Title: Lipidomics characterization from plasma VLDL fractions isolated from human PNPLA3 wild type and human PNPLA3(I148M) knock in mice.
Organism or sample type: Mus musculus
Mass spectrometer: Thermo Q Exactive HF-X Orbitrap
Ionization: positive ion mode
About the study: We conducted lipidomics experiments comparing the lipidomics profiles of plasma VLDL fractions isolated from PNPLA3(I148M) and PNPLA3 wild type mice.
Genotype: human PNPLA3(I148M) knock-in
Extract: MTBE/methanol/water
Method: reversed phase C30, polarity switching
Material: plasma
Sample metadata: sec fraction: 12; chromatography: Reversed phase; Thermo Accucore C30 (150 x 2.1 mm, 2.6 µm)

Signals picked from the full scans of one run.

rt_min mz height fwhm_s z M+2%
13.60 240.190 1.0e5 36 - -
13.60 309.167 9.2e4 20 - -
13.60 567.492 9.1e4 15 - -
13.60 245.161 9.1e4 11 - -
13.61 275.277 1.0e5 43 - -
13.61 682.487 9.1e4 4 - -
13.61 595.524 9.0e4 4 - -
13.63 203.150 1.3e5 69 - -
13.63 487.361 1.1e5 15 - -
13.63 629.503 1.0e5 32 - -
13.63 281.233 9.8e4 13 - -
13.64 476.307 1.1e5 11 - -
13.64 392.288 1.0e5 12 - -
13.64 211.144 9.8e4 5 - -
13.64 224.903 9.2e4 23 - -
13.66 288.922 2.1e5 179 - -
13.67 337.160 9.9e4 6 - -
13.67 432.238 9.5e4 6 - -
13.69 263.186 1.0e5 8 - -
13.70 337.138 1.0e5 46 - -
13.70 313.996 9.7e4 13 - -
13.70 349.234 9.0e4 10 - -
13.72 780.635 2.8e5 19 - -
13.72 229.105 1.2e5 31 - -
13.72 381.340 1.1e5 41 - -
13.72 265.177 1.0e5 4 - -
13.72 430.364 9.7e4 14 - -
13.73 204.124 1.1e5 34 - -
13.73 207.149 1.0e5 38 - -
13.73 329.029 9.6e4 14 - -
13.73 335.255 9.2e4 22 - -
13.75 704.522 1.4e5 11 - -
13.78 256.191 1.2e5 145 - -
13.78 302.234 1.2e5 6 - -
13.78 321.240 1.0e5 11 - -
13.79 220.935 1.3e5 15 - -
13.80 230.175 1.0e5 4 - -
13.80 307.188 9.6e4 16 - -
13.80 254.169 9.0e4 10 - -
13.82 730.685 3.3e5 17 1 -
13.82 801.721 2.0e5 14 1 -
13.82 287.183 1.0e5 42 - -
13.82 264.181 9.0e4 23 - -
13.83 340.332 9.8e4 19 - -
13.85 216.146 1.1e5 44 - -
13.85 372.280 1.0e5 11 - -
13.85 321.204 1.0e5 21 - -
13.85 343.045 9.7e4 14 - -
13.86 550.539 1.3e5 60 - -
13.86 786.685 1.0e5 11 - -
13.86 381.150 9.2e4 11 - -
13.89 693.687 3.3e5 15 1 -
13.89 226.130 1.4e5 76 - -
13.91 366.139 1.6e5 204 - -
13.91 421.352 1.5e5 53 - -
13.91 270.156 1.1e5 45 - -
13.91 748.520 9.6e4 8 - -
13.91 759.674 9.0e4 4 - -
13.92 262.113 1.9e5 190 - -
13.92 311.256 1.5e5 78 - -
13.92 337.234 1.4e5 75 - -
13.92 333.240 1.2e5 42 - -
13.92 335.219 1.1e5 13 - -
13.94 263.150 9.0e4 17 - -
13.95 392.288 1.1e5 7 - -
13.95 263.187 1.1e5 7 - -
13.95 271.188 1.0e5 41 - -
13.95 281.234 9.3e4 16 - -
13.97 551.241 1.1e5 25 - -
13.97 341.230 1.0e5 53 - -
14.00 266.197 1.3e5 70 - -
14.00 340.332 1.0e5 18 - -
14.00 242.161 9.9e4 14 - -
14.03 734.570 2.6e5 11 1 -
14.03 414.270 1.1e5 16 - -
14.04 518.515 1.4e5 25 - -
14.04 266.223 1.1e5 11 - -
14.04 254.169 9.2e4 15 - -
14.04 475.463 9.1e4 11 - -
14.06 604.551 1.2e5 11 - -
14.06 246.120 9.8e4 14 - -
14.07 294.228 1.0e5 22 - -
14.07 217.120 9.5e4 11 - -
14.08 226.012 1.4e5 42 - -
14.08 413.324 9.6e4 26 - -
14.08 629.503 9.2e4 8 - -
14.10 392.288 1.2e5 28 - -
14.10 220.935 1.1e5 24 - -
14.10 221.101 1.1e5 11 - -
14.10 372.280 1.1e5 5 - -
14.10 353.230 1.0e5 14 - -
14.11 283.187 1.4e5 73 - -
14.11 215.175 1.2e5 47 - -
14.11 747.566 1.0e5 30 - -
14.13 240.190 1.4e5 135 - -
14.13 364.306 1.1e5 43 - -
14.13 432.238 9.7e4 13 - -
14.13 327.202 9.6e4 24 - -
14.14 390.298 1.2e5 5 - -
14.14 576.556 1.1e5 23 - -
14.14 378.321 1.1e5 26 - -
14.14 344.047 1.0e5 23 - -
14.14 335.255 9.6e4 15 - -
14.16 207.085 1.5e5 71 - -
14.16 240.171 1.3e5 28 - -
14.16 240.181 9.6e4 19 - -
14.16 437.193 9.4e4 7 - -
14.20 557.446 1.6e5 238 - -
14.25 279.193 9.2e4 8 - -
14.26 241.096 1.2e5 15 - -
14.26 270.156 1.1e5 19 - -
14.26 229.105 1.0e5 4 - -
14.26 201.123 9.2e4 6 - -
14.28 249.146 1.1e5 53 - -
14.29 226.012 1.5e5 106 - -
14.29 248.045 1.2e5 11 - -
14.29 271.188 1.1e5 7 - -
14.29 343.045 9.5e4 16 - -
14.31 645.498 1.3e5 80 - -
14.32 269.172 2.4e5 78 - -
14.32 295.213 1.4e5 26 - -
14.32 230.175 1.2e5 28 - -
14.32 372.280 1.2e5 46 - -
14.32 253.177 9.2e4 6 - -
14.33 601.472 1.4e5 103 - -
14.33 228.146 1.3e5 47 - -
14.33 532.440 1.2e5 7 - -
14.35 537.395 2.1e5 12 - -
14.35 321.240 1.1e5 7 - -
14.35 679.635 1.1e5 14 - -
14.35 221.101 1.0e5 11 - -
14.35 432.238 9.0e4 6 - -
14.36 235.118 9.2e4 9 - -
14.38 559.518 2.1e5 17 1 -
14.38 209.165 1.2e5 67 - -
14.39 222.135 1.0e5 6 - -
14.39 204.124 9.8e4 7 - -
14.39 551.241 9.3e4 9 - -
14.41 537.536 3.3e5 16 - -
14.41 476.307 1.1e5 23 - -
14.41 258.156 1.1e5 11 - -
14.42 356.909 1.5e5 94 - -
14.42 275.277 1.3e5 17 - -
14.42 323.145 1.3e5 73 - -
14.42 381.340 1.2e5 10 - -
14.42 478.481 1.1e5 10 - -
14.42 266.138 1.0e5 5 - -
14.42 263.187 9.9e4 21 - -
14.44 201.160 1.5e5 98 - -
14.44 219.086 1.2e5 49 - -
14.45 235.191 1.3e5 31 - -
14.45 1149.327 1.1e5 4 - -
14.45 667.662 1.0e5 15 - -
14.47 542.427 1.4e5 114 - -
14.47 340.332 1.4e5 16 - -
14.47 302.234 1.4e5 64 - -
14.47 214.180 1.3e5 41 - -
14.47 339.051 1.1e5 18 - -
14.48 246.222 1.5e5 4 - -
14.48 313.117 1.5e5 124 - -
14.48 243.019 1.3e5 43 - -
14.48 294.228 1.1e5 10 - -
14.48 245.161 9.2e4 13 - -
14.50 245.963 2.7e5 8 2 -
14.50 245.971 1.9e5 7 - -
14.50 246.214 1.8e5 8 - -
14.50 1096.970 1.7e5 7 1 89
14.50 255.145 1.3e5 160 - -
14.50 747.524 1.2e5 15 - -
14.51 1158.013 2.4e5 7 1 -
14.51 1067.944 2.2e5 8 - -
14.51 538.539 1.8e5 12 - -
14.51 668.618 1.6e5 19 - -
14.51 220.935 1.3e5 87 - -
14.51 215.175 1.3e5 40 - -
14.51 251.459 1.2e5 6 - -
14.51 302.305 1.1e5 18 - -
14.51 258.156 1.0e5 6 - -
14.51 251.710 9.9e4 5 - -
14.51 251.466 9.7e4 4 - -
14.53 998.886 2.8e5 9 1 -
14.53 453.325 1.8e5 38 - -
14.53 665.600 1.7e5 52 - -
14.53 1048.973 1.5e5 7 - -
14.53 629.504 1.4e5 29 - -
14.53 1007.941 1.3e5 8 1 -
14.53 373.183 1.1e5 29 - -
14.53 679.635 9.8e4 9 - -
14.53 328.285 9.5e4 8 - -
14.54 961.891 1.9e5 7 - -
14.54 224.902 1.6e5 8 - -
14.55 1051.970 1.6e5 9 - -
14.55 413.324 1.1e5 15 - -
14.55 335.255 1.1e5 11 - -
14.55 240.181 9.6e4 9 - -
14.61 295.213 1.1e5 7 - -
14.63 476.307 1.2e5 12 - -
14.63 364.306 9.0e4 8 - -
14.64 281.233 9.9e4 29 - -
14.64 235.192 9.6e4 9 - -
14.66 254.169 1.1e5 10 - -
14.66 335.219 1.1e5 18 - -
14.66 266.223 9.4e4 11 - -
14.67 560.525 2.5e5 19 - -
14.67 240.171 9.7e4 13 - -
14.69 321.204 1.2e5 41 - -
14.70 736.642 1.1e5 11 - -
14.70 227.212 9.0e4 11 - -
14.72 605.599 1.0e5 14 - -
14.72 207.149 1.0e5 23 - -
14.73 331.209 1.2e5 57 - -
14.73 212.176 1.0e5 13 - -
14.73 475.463 1.0e5 13 - -
14.73 341.230 9.8e4 6 - -
14.73 744.673 9.6e4 7 - -
14.75 625.577 1.5e5 12 - -
14.75 392.288 1.1e5 43 - -
14.75 381.150 1.0e5 13 - -
14.76 647.559 2.9e5 14 1 -
14.76 257.136 1.8e5 360 - -
14.76 496.385 1.3e5 46 - -
14.76 309.167 1.1e5 66 - -
14.76 353.193 9.8e4 36 - -
14.78 216.146 1.2e5 16 - -
14.79 293.172 1.4e5 81 - -
14.79 201.123 1.0e5 11 - -
14.79 335.256 9.5e4 11 - -
14.82 233.154 1.4e5 98 - -
14.82 218.108 1.2e5 21 - -
14.82 689.644 1.1e5 11 - -
14.82 246.120 1.0e5 31 - -
14.82 294.228 9.7e4 29 - -
14.82 339.052 9.5e4 8 - -
14.83 228.146 1.2e5 16 - -
14.85 506.513 1.4e5 84 - -
14.85 595.523 1.2e5 52 - -
14.85 246.243 1.0e5 6 - -
14.86 494.476 1.3e5 43 - -
14.86 340.332 1.1e5 34 - -
14.88 256.087 1.7e5 84 - -
14.88 637.625 9.4e4 12 - -
14.91 744.554 1.9e5 13 1 -
14.91 341.157 1.1e5 9 - -
14.92 266.147 1.3e5 10 - -
14.92 207.149 1.3e5 60 - -
14.92 268.102 1.1e5 23 - -
14.92 487.361 1.1e5 12 - -
14.92 546.286 1.1e5 26 - -
14.94 217.120 9.6e4 8 - -
14.97 323.145 1.4e5 61 - -
14.97 208.133 9.0e4 5 - -
14.98 429.319 1.3e5 67 - -
14.98 1043.932 9.9e4 8 - -
15.00 211.093 1.7e5 265 - -
15.00 811.248 1.7e5 5 - -
15.00 270.156 1.3e5 48 - -
15.00 216.146 1.2e5 56 - -
15.00 235.191 1.2e5 34 - -
15.00 210.085 1.0e5 6 - -
15.00 271.176 9.9e4 26 - -
15.00 645.498 9.5e4 14 - -
15.01 829.260 1.6e5 4 - -
15.01 241.096 1.3e5 84 - -
15.01 311.145 1.0e5 26 - -
15.03 242.161 1.1e5 20 - -
15.03 341.230 1.1e5 16 - -
15.03 325.235 1.0e5 8 - -
15.03 211.144 9.5e4 10 - -
15.03 665.461 9.0e4 13 - -
15.04 812.617 2.0e5 11 - -
15.04 532.530 1.6e5 34 - -
15.04 224.898 1.1e5 19 - -
15.04 291.156 1.0e5 10 - -
15.04 413.324 1.0e5 45 - -
15.04 437.193 9.3e4 5 - -
15.05 249.146 1.0e5 35 - -
15.05 321.240 9.0e4 6 - -
15.07 264.181 1.2e5 26 - -
15.07 230.175 1.1e5 28 - -
15.07 629.503 9.7e4 17 - -
15.07 285.192 9.5e4 17 - -
15.07 305.157 9.0e4 5 - -
15.08 356.909 1.2e5 23 - -
15.10 251.125 1.4e5 155 - -
15.10 221.101 1.1e5 28 - -
15.10 212.176 9.0e4 11 - -
15.11 251.223 1.5e5 173 - -
15.11 295.213 1.2e5 26 - -
15.11 238.166 9.3e4 7 - -
15.13 432.238 9.1e4 14 - -
15.14 222.135 1.3e5 118 - -
15.14 365.192 1.0e5 23 - -
15.14 266.223 9.1e4 10 - -
15.16 293.197 9.3e4 35 - -
15.17 372.280 1.1e5 19 - -
15.17 275.147 1.0e5 18 - -
15.17 466.375 9.2e4 12 - -
15.19 601.472 1.4e5 87 - -
15.19 335.255 9.7e4 13 - -
15.19 747.566 9.3e4 10 - -
15.20 740.578 9.8e4 10 - -
15.20 321.166 9.4e4 7 - -
15.22 267.193 1.3e5 229 - -
15.22 378.321 1.2e5 60 - -
15.22 219.086 1.0e5 19 - -
15.23 637.624 1.3e5 20 - -
15.23 240.171 1.2e5 26 - -
15.23 349.235 9.3e4 11 - -
15.23 337.198 9.3e4 19 - -
15.25 344.047 1.1e5 26 - -
15.25 414.270 1.1e5 19 - -
15.25 723.515 9.3e4 15 - -
15.25 313.235 9.2e4 11 - -
15.28 302.305 1.3e5 60 - -
15.28 263.187 1.2e5 73 - -
15.28 253.177 1.1e5 12 - -
15.28 210.098 1.1e5 21 - -
15.28 294.228 1.1e5 4 - -
15.28 437.193 9.9e4 18 - -
15.28 227.212 9.6e4 20 - -
15.29 266.138 1.1e5 5 - -
15.30 297.203 1.7e5 369 - -
15.30 266.197 1.2e5 78 - -
15.30 287.183 1.1e5 21 - -
15.30 271.176 1.1e5 5 - -
15.32 279.157 1.3e5 63 - -
15.32 218.108 1.0e5 19 - -
15.32 307.188 1.0e5 20 - -
15.32 668.618 9.6e4 11 - -
15.33 261.196 9.7e4 10 - -
15.35 1072.943 1.0e5 11 - -
15.35 494.476 9.8e4 21 - -
15.36 665.600 1.3e5 12 - -
15.36 272.185 9.2e4 6 - -
15.38 353.193 9.8e4 8 - -
15.39 405.125 1.6e5 153 - -
15.39 277.202 1.2e5 62 - -
15.39 1011.907 1.0e5 4 - -
15.39 313.996 9.9e4 16 - -
15.41 430.364 1.1e5 49 - -
15.41 305.157 1.1e5 4 - -
15.41 225.161 9.3e4 25 - -
15.41 349.235 9.1e4 12 - -
15.44 409.372 1.1e5 11 - -
15.44 476.307 9.9e4 20 - -
15.47 265.177 1.0e5 20 - -
15.47 210.085 1.0e5 11 - -
15.50 293.209 1.3e5 131 - -
15.51 249.146 1.1e5 13 - -
15.51 254.169 1.0e5 8 - -
15.53 238.166 1.2e5 38 - -
15.53 321.204 1.1e5 14 - -
15.53 353.230 1.1e5 18 - -
15.53 645.499 1.1e5 18 - -
15.53 211.144 9.9e4 15 - -
15.53 668.618 9.3e4 8 - -
15.53 293.197 9.3e4 7 - -
15.54 521.455 1.3e5 14 - -
15.54 263.149 1.0e5 20 - -
15.54 596.598 9.3e4 7 - -
15.56 786.686 1.1e5 12 - -
15.56 271.188 9.6e4 31 - -
15.57 214.180 1.2e5 61 - -
15.57 337.161 1.2e5 17 - -
15.58 605.598 1.4e5 31 - -
15.58 475.462 1.1e5 18 - -
15.58 281.160 1.1e5 34 - -
15.58 353.193 9.4e4 5 - -
15.60 636.557 2.1e5 6 1 -
15.60 338.217 1.4e5 66 - -
15.60 381.340 1.2e5 77 - -
15.60 271.176 1.2e5 20 - -
15.60 503.494 1.1e5 21 - -
15.60 233.154 1.1e5 44 - -
15.60 432.238 1.1e5 49 - -
15.62 1033.889 1.5e5 11 - -
15.62 496.385 1.1e5 16 - -
15.62 327.202 1.1e5 16 - -
15.62 249.155 1.1e5 10 - -
15.62 261.242 1.1e5 7 - -
15.62 294.228 9.6e4 16 - -
15.63 428.389 1.2e5 16 - -
15.63 595.523 9.0e4 15 - -
15.65 266.138 9.9e4 5 - -
15.66 392.288 1.1e5 18 - -
15.66 329.157 9.6e4 6 - -
15.66 413.324 9.4e4 7 - -
15.68 1011.907 2.3e5 13 1 60
15.68 245.172 2.1e5 106 - -
15.68 667.662 1.5e5 5 - -
15.68 561.572 1.3e5 38 - -
15.68 279.157 1.3e5 4 - -
15.71 679.635 1.4e5 82 - -
15.71 243.019 1.3e5 44 - -
15.71 629.504 1.2e5 28 - -
15.71 770.689 1.0e5 7 - -
15.71 287.183 9.6e4 21 - -
15.71 216.159 9.4e4 6 - -
15.72 1001.906 1.1e5 4 - -
15.74 228.117 1.3e5 43 - -
